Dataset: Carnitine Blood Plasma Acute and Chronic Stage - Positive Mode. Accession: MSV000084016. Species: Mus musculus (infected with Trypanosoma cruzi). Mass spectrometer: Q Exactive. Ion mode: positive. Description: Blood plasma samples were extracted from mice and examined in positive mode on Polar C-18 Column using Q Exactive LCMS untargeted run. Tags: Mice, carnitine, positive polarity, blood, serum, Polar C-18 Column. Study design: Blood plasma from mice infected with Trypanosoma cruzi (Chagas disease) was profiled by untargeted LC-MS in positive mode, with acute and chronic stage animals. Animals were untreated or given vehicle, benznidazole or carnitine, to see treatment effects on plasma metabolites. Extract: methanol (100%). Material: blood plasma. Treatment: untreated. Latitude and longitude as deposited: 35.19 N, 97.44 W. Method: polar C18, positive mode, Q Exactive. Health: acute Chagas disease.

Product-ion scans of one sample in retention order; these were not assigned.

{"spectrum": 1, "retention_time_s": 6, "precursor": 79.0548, "peakList": {"51.024": 60,"53.039": 309,"55.018": 9,"72.342": 10,"77.039": 103,"79.055": 999}}

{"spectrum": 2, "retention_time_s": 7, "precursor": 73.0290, "peakList": {"53.039": 47,"55.019": 52,"55.055": 999,"58.042": 29,"73.029": 942}}

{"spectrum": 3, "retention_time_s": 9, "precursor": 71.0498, "peakList": {"53.003": 30,"53.039": 173,"55.055": 23,"55.542": 22,"60.132": 23,"71.050": 999}}

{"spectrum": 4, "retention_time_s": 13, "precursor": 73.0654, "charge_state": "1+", "peakList": {"55.055": 999,"55.935": 811,"56.050": 237,"56.058": 134,"58.042": 57,"62.025": 37,"70.538": 73,"71.030": 611,"73.065": 460}}

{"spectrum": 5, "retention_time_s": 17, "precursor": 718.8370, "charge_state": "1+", "peakList": {"71.060": 66,"80.948": 840,"82.945": 390,"90.977": 190,"96.922": 999,"98.920": 248,"104.107": 52,"104.992": 112,"112.896": 132,"114.893": 43,"169.986": 120,"191.040": 251,"191.077": 39,"196.865": 48,"206.894": 51,"216.923": 168,"222.868": 57,"226.952": 43,"232.897": 104,"396.743": 41,"398.739": 58,"538.216": 38}}

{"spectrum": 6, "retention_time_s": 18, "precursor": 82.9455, "peakList": {"55.055": 93,"55.080": 7,"56.050": 12,"71.030": 34,"82.945": 999}}

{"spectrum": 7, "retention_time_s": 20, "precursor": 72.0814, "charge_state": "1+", "peakList": {"53.039": 42,"55.019": 57,"55.055": 999,"56.050": 53,"57.058": 275,"72.081": 984}}

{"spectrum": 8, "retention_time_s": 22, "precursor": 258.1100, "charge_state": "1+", "peakList": {"60.082": 79,"80.948": 30,"86.097": 170,"104.107": 999,"125.000": 210,"184.073": 112,"258.110": 300}}

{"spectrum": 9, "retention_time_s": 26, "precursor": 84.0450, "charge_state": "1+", "peakList": {"56.050": 197,"84.045": 999}}

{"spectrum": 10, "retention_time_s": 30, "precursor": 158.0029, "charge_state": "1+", "peakList": {"54.948": 48,"56.965": 25,"58.066": 26,"70.066": 31,"70.942": 70,"74.024": 29,"74.938": 21,"78.998": 236,"84.081": 23,"88.953": 44,"95.050": 25,"97.008": 700,"98.060": 34,"106.992": 648,"111.969": 233,"112.076": 62,"112.112": 38,"116.071": 25,"116.968": 35,"125.003": 999,"129.979": 81,"139.982": 22}}

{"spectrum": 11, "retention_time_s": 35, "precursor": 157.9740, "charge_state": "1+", "peakList": {"54.948": 24,"70.942": 40,"78.998": 237,"88.953": 23,"97.008": 656,"106.992": 649,"111.969": 117,"112.076": 35,"116.967": 20,"125.003": 999,"129.979": 40,"130.008": 24,"148.019": 22}}

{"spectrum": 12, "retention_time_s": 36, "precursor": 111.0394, "peakList": {"56.965": 29,"78.999": 35,"83.061": 22,"87.005": 39,"88.005": 999,"97.010": 579,"106.015": 31}}
